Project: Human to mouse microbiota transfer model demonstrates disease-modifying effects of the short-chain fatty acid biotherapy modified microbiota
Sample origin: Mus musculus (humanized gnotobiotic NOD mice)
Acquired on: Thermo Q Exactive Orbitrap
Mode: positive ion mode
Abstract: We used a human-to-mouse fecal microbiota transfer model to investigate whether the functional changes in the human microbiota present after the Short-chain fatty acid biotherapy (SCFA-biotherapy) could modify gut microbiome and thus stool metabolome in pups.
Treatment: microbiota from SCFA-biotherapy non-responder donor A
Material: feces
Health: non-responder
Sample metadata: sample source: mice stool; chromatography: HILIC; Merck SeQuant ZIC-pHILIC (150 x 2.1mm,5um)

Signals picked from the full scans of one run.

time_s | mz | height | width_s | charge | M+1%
660 | 271.129 | 2.5e6 | 77 | - | -
660 | 179.107 | 1.6e6 | 13 | - | -
660 | 421.159 | 1.4e6 | 32 | - | -
660 | 376.195 | 1.3e6 | 17 | - | -
660 | 384.188 | 1.3e6 | 15 | - | -
660 | 431.178 | 1.1e6 | 26 | - | -
660 | 381.165 | 1.0e6 | 12 | - | -
660 | 404.153 | 9.8e5 | 16 | - | -
660 | 413.240 | 1.5e6 | 19 | - | -
660 | 278.150 | 1.5e6 | 20 | - | -
660 | 255.097 | 1.4e6 | 43 | - | -
660 | 200.054 | 1.0e6 | 17 | - | -
661 | 176.129 | 3.5e6 | 17 | - | -
661 | 86.097 | 3.2e6 | 14 | - | -
661 | 225.112 | 2.1e6 | 14 | - | -
661 | 297.181 | 1.3e6 | 19 | - | -
662 | 210.077 | 4.2e6 | 34 | - | -
662 | 213.087 | 4.0e6 | 25 | - | -
662 | 265.105 | 3.2e6 | 14 | - | -
662 | 214.108 | 2.8e6 | 25 | - | -
662 | 92.110 | 1.8e6 | 9 | - | -
662 | 430.176 | 1.3e6 | 18 | - | -
662 | 328.139 | 1.2e6 | 37 | - | -
662 | 228.124 | 1.1e6 | 31 | - | -
662 | 425.240 | 9.0e5 | 14 | - | -
662 | 431.251 | 8.7e5 | 15 | - | -
663 | 178.072 | 3.8e6 | 23 | - | -
663 | 331.100 | 2.1e6 | 37 | - | -
663 | 371.182 | 1.9e6 | 12 | - | -
663 | 382.170 | 1.3e6 | 9 | - | -
663 | 236.103 | 1.1e6 | 26 | - | -
664 | 362.157 | 1.9e6 | 20 | - | -
664 | 392.165 | 1.1e6 | 23 | - | -
664 | 300.192 | 9.3e5 | 17 | - | -
664 | 397.161 | 9.3e5 | 13 | - | -
665 | 326.145 | 4.2e6 | 20 | - | -
665 | 325.139 | 2.3e6 | 39 | - | -
665 | 243.098 | 2.0e6 | 18 | - | -
665 | 334.093 | 2.0e6 | 16 | - | -
665 | 180.116 | 1.6e6 | 15 | - | -
665 | 469.267 | 1.4e6 | 19 | - | -
665 | 266.089 | 1.4e6 | 25 | - | -
665 | 255.146 | 9.7e5 | 22 | - | -
665 | 442.220 | 9.7e5 | 10 | - | -
665 | 350.142 | 9.3e5 | 48 | - | -
666 | 236.093 | 3.7e6 | 25 | - | -
666 | 183.075 | 3.1e6 | 16 | - | -
666 | 239.103 | 2.5e6 | 23 | - | -
666 | 236.067 | 1.7e6 | 20 | - | -
666 | 152.071 | 1.2e6 | 22 | - | -
666 | 274.128 | 1.2e6 | 61 | - | -
666 | 411.187 | 1.2e6 | 27 | - | -
666 | 359.144 | 1.1e6 | 14 | - | -
666 | 159.064 | 9.4e5 | 19 | - | -
667 | 292.166 | 2.4e6 | 17 | - | -
667 | 238.082 | 1.6e6 | 20 | - | -
667 | 203.140 | 1.2e6 | 31 | - | -
667 | 317.135 | 1.1e6 | 76 | - | -
667 | 440.207 | 8.6e5 | 10 | - | -
668 | 252.087 | 2.8e6 | 22 | - | -
668 | 315.156 | 1.6e6 | 23 | - | -
668 | 344.133 | 1.2e6 | 47 | - | -
669 | 299.173 | 1.3e6 | 16 | - | -
669 | 226.015 | 9.4e5 | 8 | - | -
670 | 187.072 | 2.2e6 | 20 | - | -
670 | 300.106 | 1.1e6 | 40 | - | -
670 | 335.131 | 1.0e6 | 17 | - | -
670 | 209.092 | 9.2e5 | 29 | - | -
670 | 439.256 | 1.7e6 | 13 | - | -
670 | 178.108 | 1.7e6 | 27 | - | -
670 | 280.105 | 9.2e5 | 31 | - | -
671 | 202.072 | 1.4e6 | 56 | - | -
671 | 231.086 | 1.3e6 | 43 | - | -
671 | 119.084 | 1.0e6 | 15 | - | -
671 | 282.096 | 9.2e5 | 88 | - | -
672 | 184.072 | 3.5e6 | 26 | - | -
672 | 273.108 | 3.0e6 | 25 | - | -
672 | 322.176 | 1.5e6 | 17 | - | -
672 | 287.161 | 1.2e6 | 47 | - | -
672 | 361.162 | 1.0e6 | 28 | - | -
673 | 256.130 | 3.0e6 | 37 | - | -
673 | 191.049 | 2.0e6 | 15 | - | -
673 | 245.186 | 1.5e6 | 13 | - | -
673 | 246.109 | 1.3e6 | 13 | - | -
673 | 268.042 | 1.3e6 | 13 | - | -
673 | 118.074 | 1.2e6 | 15 | - | -
673 | 344.148 | 1.1e6 | 9 | - | -
673 | 344.201 | 8.6e5 | 13 | - | -
674 | 265.155 | 3.7e6 | 13 | 1 | 28
674 | 195.113 | 1.8e6 | 14 | - | -
674 | 118.101 | 1.7e6 | 13 | - | -
674 | 385.161 | 1.1e6 | 16 | - | -
674 | 339.169 | 1.1e6 | 10 | - | -
674 | 246.145 | 1.0e6 | 26 | - | -
675 | 144.102 | 2.9e6 | 16 | - | -
675 | 324.192 | 2.4e6 | 22 | - | -
675 | 211.095 | 1.3e6 | 13 | - | -
676 | 236.128 | 2.5e6 | 15 | - | -
676 | 239.140 | 2.1e6 | 46 | - | -
676 | 104.107 | 1.1e6 | 12 | - | -
